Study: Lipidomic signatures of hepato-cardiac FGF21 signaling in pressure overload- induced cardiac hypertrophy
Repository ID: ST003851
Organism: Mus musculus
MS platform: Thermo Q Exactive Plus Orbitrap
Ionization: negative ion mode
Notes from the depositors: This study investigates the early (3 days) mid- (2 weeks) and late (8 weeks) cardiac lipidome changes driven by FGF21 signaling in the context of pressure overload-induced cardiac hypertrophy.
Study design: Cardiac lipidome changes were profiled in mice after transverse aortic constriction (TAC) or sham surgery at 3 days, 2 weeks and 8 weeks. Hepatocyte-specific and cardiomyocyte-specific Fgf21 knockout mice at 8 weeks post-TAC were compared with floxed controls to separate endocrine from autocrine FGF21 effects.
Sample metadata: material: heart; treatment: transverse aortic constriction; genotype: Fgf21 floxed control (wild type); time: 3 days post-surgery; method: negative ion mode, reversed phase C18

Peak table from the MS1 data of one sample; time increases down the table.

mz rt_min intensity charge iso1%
409.031 8.26 7.1e4 - -
212.910 8.27 2.5e5 - -
222.884 8.27 7.7e4 - -
767.534 8.27 6.8e4 - -
303.008 8.27 6.4e4 - -
355.020 8.28 1.5e5 - -
323.014 8.28 1.5e5 - -
218.988 8.28 1.3e5 - -
897.460 8.29 1.5e5 1 49
199.850 8.29 9.7e4 - -
752.525 8.29 9.4e4 1 50
369.000 8.29 7.3e4 - -
643.041 8.29 7.1e4 - -
314.861 8.29 7.1e4 - -
240.990 8.29 6.6e4 - -
164.996 8.29 6.5e4 - -
247.000 8.30 1.2e5 - -
293.176 8.30 1.1e5 - -
287.904 8.30 6.6e4 - -
230.988 8.31 1.0e5 - -
467.014 8.31 6.5e4 - -
287.013 8.31 6.4e4 - -
342.856 8.32 2.5e5 - -
194.988 8.32 8.1e4 - -
762.566 8.35 1.2e5 - -
451.003 8.35 6.4e4 - -
913.454 8.36 1.9e5 - -
212.997 8.36 1.1e5 - -
265.011 8.36 8.3e4 - -
477.018 8.36 7.5e4 - -
397.031 8.36 7.4e4 - -
152.996 8.37 1.1e5 - -
262.995 8.37 9.2e4 - -
154.991 8.37 6.9e4 - -
228.992 8.37 6.8e4 - -
190.993 8.37 6.5e4 - -
341.858 8.38 1.5e5 - -
226.994 8.38 1.3e5 - -
283.001 8.38 1.1e5 - -
308.998 8.38 9.3e4 - -
176.997 8.38 8.3e4 - -
187.106 8.38 7.9e4 - -
399.010 8.38 7.9e4 - -
274.996 8.38 6.9e4 - -
307.002 8.38 6.7e4 - -
914.456 8.39 9.2e4 - -
230.988 8.39 8.4e4 - -
336.994 8.39 6.7e4 - -
449.024 8.40 6.4e4 - -
533.043 8.43 9.2e4 - -
843.597 8.43 8.0e4 - -
563.034 8.43 7.0e4 - -
340.860 8.43 6.8e4 - -
427.021 8.43 6.7e4 - -
497.025 8.44 9.5e4 - -
385.012 8.44 7.3e4 - -
1027.523 8.45 2.9e5 1 75
1026.524 8.45 1.9e5 - -
216.992 8.45 8.4e4 - -
433.049 8.45 7.4e4 - -
633.037 8.45 7.3e4 - -
264.991 8.45 7.2e4 - -
320.998 8.45 6.5e4 - -
992.570 8.47 3.1e5 - -
842.592 8.47 1.7e5 - -
212.997 8.47 9.7e4 - -
245.004 8.47 8.9e4 - -
872.442 8.47 8.6e4 - -
707.054 8.47 7.6e4 - -
367.020 8.47 7.6e4 - -
194.923 8.47 7.4e4 - -
173.002 8.47 7.0e4 - -
435.008 8.47 7.0e4 - -
864.613 8.48 2.7e5 - -
515.052 8.48 7.8e4 - -
615.046 8.48 7.4e4 - -
171.006 8.48 6.7e4 - -
417.018 8.48 6.6e4 - -
629.062 8.48 6.5e4 - -
672.498 8.49 1.1e5 - -
295.001 8.49 7.6e4 - -
547.058 8.49 7.5e4 - -
553.031 8.49 7.0e4 - -
583.040 8.50 8.9e4 - -
681.038 8.50 7.8e4 - -
679.059 8.50 6.4e4 - -
869.568 8.51 1.5e5 - -
395.015 8.51 8.6e4 - -
625.050 8.51 7.8e4 - -
268.986 8.51 7.5e4 - -
463.003 8.51 6.9e4 - -
511.021 8.51 6.7e4 - -
204.940 8.52 1.7e5 - -
778.606 8.52 9.1e4 - -
789.586 8.53 3.0e5 - -
818.543 8.53 1.7e5 - -
180.972 8.53 1.3e5 - -
865.618 8.53 1.3e5 - -
206.972 8.53 1.2e5 - -
171.019 8.53 7.9e4 - -
637.050 8.53 6.9e4 - -
868.565 8.54 2.9e5 - -
819.549 8.54 2.2e5 - -
932.544 8.54 1.2e5 - -
178.977 8.54 9.0e4 - -
651.028 8.54 8.1e4 - -
233.004 8.56 1.3e5 - -
870.447 8.57 2.5e5 - -
895.582 8.57 1.5e5 - -
877.743 8.57 1.3e5 - -
156.894 8.57 1.3e5 - -
715.567 8.57 1.3e5 - -
190.887 8.57 1.1e5 - -
947.582 8.57 9.5e4 - -
203.940 8.57 8.6e4 - -
298.996 8.57 7.8e4 - -
819.518 8.57 7.4e4 - -
228.992 8.57 7.3e4 - -
531.027 8.58 8.2e4 - -
158.892 8.58 7.6e4 - -
461.044 8.58 7.0e4 - -
332.998 8.58 6.8e4 - -
579.065 8.58 6.4e4 - -
405.017 8.59 1.3e5 - -
397.011 8.59 8.8e4 - -
269.006 8.59 7.4e4 - -
870.560 8.59 7.0e4 - -
816.556 8.60 1.6e5 - -
245.004 8.60 9.4e4 - -
358.996 8.60 8.7e4 - -
495.029 8.60 6.4e4 - -
993.573 8.61 2.4e5 1 40
621.038 8.61 1.0e5 - -
939.470 8.61 6.8e4 - -
477.038 8.61 6.8e4 - -
212.997 8.62 1.0e5 - -
433.049 8.62 9.5e4 - -
195.007 8.62 7.8e4 - -
611.016 8.62 7.2e4 - -
685.051 8.62 7.1e4 - -
641.045 8.62 6.8e4 - -
693.038 8.62 6.7e4 - -
946.581 8.63 1.8e5 - -
281.006 8.63 9.2e4 - -
367.004 8.63 8.7e4 - -
862.598 8.63 8.3e4 - -
199.001 8.63 7.6e4 - -
419.257 8.63 7.0e4 - -
802.541 8.63 6.4e4 - -
768.547 8.64 9.4e4 - -
152.995 8.64 7.9e4 - -
187.888 8.64 7.4e4 - -
213.014 8.64 7.1e4 - -
890.466 8.64 6.8e4 - -
549.018 8.64 6.7e4 - -
202.939 8.65 1.2e5 - -
201.940 8.65 1.0e5 - -
617.026 8.65 7.8e4 - -
289.012 8.65 7.5e4 - -
547.022 8.67 1.2e5 - -
471.009 8.67 8.6e4 - -
803.565 8.67 7.6e4 - -
419.033 8.68 1.3e5 - -
643.041 8.68 1.0e5 - -
391.003 8.68 9.0e4 - -
224.997 8.68 8.6e4 - -
187.097 8.68 7.3e4 - -
659.052 8.68 6.7e4 - -
1482.091 8.69 1.6e5 1 81
171.006 8.69 7.3e4 - -
728.525 8.69 7.2e4 - -
481.013 8.69 7.1e4 - -
485.025 8.69 7.0e4 - -
673.032 8.69 6.8e4 - -
260.999 8.69 6.8e4 - -
567.028 8.69 6.7e4 - -
593.044 8.70 8.1e4 - -
347.014 8.70 7.2e4 - -
671.036 8.70 7.2e4 - -
507.028 8.70 7.0e4 - -
647.053 8.70 6.8e4 - -
697.050 8.70 6.4e4 - -
837.586 8.71 1.9e5 - -
479.034 8.71 8.6e4 - -
427.021 8.71 8.2e4 - -
253.010 8.71 7.1e4 - -
517.011 8.71 7.1e4 - -
409.031 8.71 6.8e4 - -
539.035 8.71 6.7e4 - -
321.018 8.73 9.1e4 - -
503.016 8.73 6.5e4 - -
896.460 8.74 1.5e5 - -
192.988 8.74 9.8e4 - -
597.055 8.74 7.1e4 - -
238.995 8.74 7.0e4 - -
284.997 8.74 6.8e4 - -
651.029 8.74 6.8e4 - -
637.050 8.74 6.7e4 - -
313.012 8.74 6.5e4 - -
836.582 8.74 2.9e5 - -
892.539 8.74 1.9e5 1 63
718.524 8.74 1.6e5 - -
465.018 8.74 1.3e5 - -
152.996 8.74 1.2e5 - -
451.039 8.74 1.1e5 - -
787.550 8.74 9.1e4 - -
483.046 8.74 7.7e4 - -
565.012 8.74 7.6e4 - -
768.533 8.74 7.5e4 - -
718.541 8.76 3.0e5 1 46
927.491 8.76 2.6e5 1 50
415.022 8.76 1.2e5 - -
308.998 8.76 1.1e5 - -
421.013 8.76 9.7e4 - -
417.018 8.76 9.6e4 - -
399.027 8.76 8.8e4 - -
245.004 8.76 8.5e4 - -
1484.097 8.76 7.8e4 - -
187.106 8.76 7.8e4 - -
547.058 8.76 7.3e4 - -
389.006 8.76 7.2e4 - -
457.012 8.76 6.6e4 - -
401.043 8.77 8.6e4 - -
158.892 8.77 8.6e4 - -
573.037 8.77 7.5e4 - -
473.005 8.77 7.1e4 - -
348.993 8.77 6.9e4 - -
926.493 8.78 1.4e5 - -
339.009 8.78 1.4e5 - -
846.548 8.78 1.1e5 - -
265.011 8.78 9.4e4 - -
523.040 8.78 8.4e4 - -
629.025 8.78 7.5e4 - -
173.002 8.78 6.5e4 - -
850.598 8.79 1.4e5 1 47
513.036 8.79 8.5e4 - -
221.004 8.79 7.3e4 - -
305.004 8.79 7.2e4 - -
499.021 8.79 7.2e4 - -
208.984 8.79 6.9e4 - -
377.025 8.79 6.4e4 - -
291.008 8.80 1.6e5 - -
355.020 8.80 1.6e5 - -
579.028 8.80 9.8e4 - -
527.015 8.80 7.2e4 - -
399.010 8.80 7.1e4 - -
826.562 8.80 6.5e4 - -
351.009 8.81 1.6e5 - -
212.997 8.81 1.1e5 - -
205.009 8.81 7.9e4 - -
589.032 8.81 7.3e4 - -
342.856 8.82 1.1e5 - -
395.016 8.82 7.5e4 - -
403.022 8.82 7.2e4 - -
715.042 8.82 6.8e4 - -
813.586 8.83 6.8e4 - -
216.992 8.83 6.6e4 - -
433.012 8.84 1.1e5 - -
229.009 8.84 1.1e5 - -
501.037 8.84 9.8e4 - -
245.004 8.84 9.6e4 - -
341.858 8.84 8.9e4 - -
467.034 8.84 7.8e4 - -
385.031 8.84 7.3e4 - -
559.022 8.84 6.6e4 - -
336.993 8.84 6.5e4 - -
188.997 8.86 1.6e5 - -
744.539 8.86 1.1e5 - -
197.002 8.86 9.6e4 - -
340.860 8.86 8.9e4 - -
445.032 8.86 6.9e4 - -
543.047 8.87 9.9e4 - -
319.003 8.87 9.4e4 - -
212.997 8.87 9.4e4 - -
230.988 8.87 8.2e4 - -
303.008 8.87 7.5e4 - -
252.990 8.87 6.6e4 - -
685.051 8.87 6.6e4 - -
923.475 8.88 1.3e5 1 57
369.036 8.88 9.7e4 - -
483.009 8.88 9.3e4 - -
281.006 8.88 7.8e4 - -
517.031 8.88 6.5e4 - -
217.009 8.88 6.5e4 - -
541.031 8.89 8.8e4 - -
551.034 8.89 8.3e4 - -
493.013 8.89 7.2e4 - -
467.014 8.89 7.1e4 - -
351.046 8.89 6.9e4 - -
633.037 8.89 6.7e4 - -
387.027 8.90 1.3e5 - -
874.471 8.90 1.2e5 1 52
257.005 8.90 1.0e5 - -
267.006 8.90 9.6e4 - -
403.002 8.90 7.0e4 - -
320.998 8.90 6.9e4 - -
277.011 8.90 6.6e4 - -
863.567 8.91 2.8e5 1 51
190.993 8.91 8.0e4 - -
746.562 8.91 7.9e4 - -
154.991 8.91 7.8e4 - -
164.996 8.91 7.0e4 - -
431.033 8.91 6.9e4 - -
236.995 8.91 6.7e4 - -
545.043 8.91 6.7e4 - -
218.988 8.92 1.5e5 - -
209.004 8.92 1.4e5 - -
851.565 8.92 1.1e5 - -
565.049 8.92 8.8e4 - -
255.026 8.92 7.7e4 - -
449.007 8.92 7.3e4 - -
517.012 8.92 7.0e4 - -
341.004 8.93 1.3e5 - -
481.030 8.93 6.8e4 - -
273.017 8.95 1.5e5 - -
866.593 8.95 1.0e5 - -
161.893 8.95 9.5e4 - -
274.996 8.95 7.6e4 - -
571.041 8.95 6.8e4 - -
585.019 8.95 6.7e4 - -
1458.091 8.96 1.2e5 1 90
152.996 8.96 1.1e5 - -
519.027 8.96 9.5e4 - -
182.986 8.96 8.6e4 - -
185.002 8.96 7.9e4 - -
345.019 8.96 7.1e4 - -
173.925 8.97 2.4e5 - -
798.441 8.97 1.6e5 - -
198.941 8.97 1.2e5 - -
222.999 8.97 9.9e4 - -
300.992 8.97 9.7e4 - -
491.034 8.97 7.6e4 - -
332.999 8.97 7.5e4 - -
243.008 8.97 7.3e4 - -
381.000 8.97 6.8e4 - -
181.086 8.97 6.8e4 - -
557.025 8.97 6.4e4 - -
200.118 8.98 1.2e5 - -
204.989 8.98 8.9e4 - -
795.552 8.98 8.4e4 - -
397.031 8.98 7.8e4 - -
487.021 8.99 1.0e5 - -
235.000 8.99 9.3e4 - -
842.593 8.99 9.1e4 - -
194.923 8.99 8.6e4 - -
741.585 8.99 7.9e4 - -
245.004 8.99 7.6e4 - -
577.032 8.99 7.2e4 - -
607.022 8.99 7.1e4 - -
581.024 8.99 7.0e4 - -
509.024 9.00 8.1e4 - -
385.012 9.00 6.5e4 - -
872.565 9.01 2.1e5 - -
187.977 9.01 1.2e5 - -
821.566 9.01 1.1e5 1 47
846.445 9.01 9.1e4 - -
799.443 9.01 7.8e4 - -
840.568 9.01 6.9e4 - -
850.562 9.02 2.1e5 - -
847.443 9.02 1.6e5 - -
337.030 9.02 1.1e5 - -
497.025 9.02 1.0e5 - -
164.894 9.02 9.4e4 - -
301.012 9.02 9.0e4 - -
252.990 9.02 7.1e4 - -
203.940 9.02 6.6e4 - -
627.047 9.02 6.5e4 - -
954.508 9.03 2.3e5 - -
241.010 9.03 1.7e5 - -
204.940 9.03 1.6e5 - -
159.893 9.03 1.5e5 - -
447.028 9.03 1.1e5 - -
369.000 9.03 1.0e5 - -
449.024 9.03 7.8e4 - -
824.582 9.03 7.3e4 - -
249.016 9.03 7.3e4 - -
563.016 9.03 6.7e4 - -
952.508 9.04 2.3e5 - -
162.892 9.04 1.9e5 - -
429.037 9.04 9.0e4 - -
908.461 9.04 8.7e4 - -
397.012 9.04 8.4e4 - -
834.567 9.04 8.3e4 - -
645.037 9.04 8.1e4 - -
315.008 9.04 8.0e4 - -
224.998 9.04 8.0e4 - -
367.021 9.04 7.2e4 - -
207.004 9.04 6.5e4 - -
491.016 9.04 6.4e4 - -
744.540 9.05 2.5e5 1 64
160.891 9.05 1.5e5 - -
176.997 9.05 1.0e5 - -
365.025 9.05 9.4e4 - -
910.462 9.05 8.3e4 - -
646.510 9.05 8.2e4 - -
615.046 9.05 8.0e4 - -
505.012 9.05 7.7e4 - -
255.006 9.05 7.3e4 - -
174.998 9.05 6.9e4 - -
188.887 9.05 6.8e4 - -
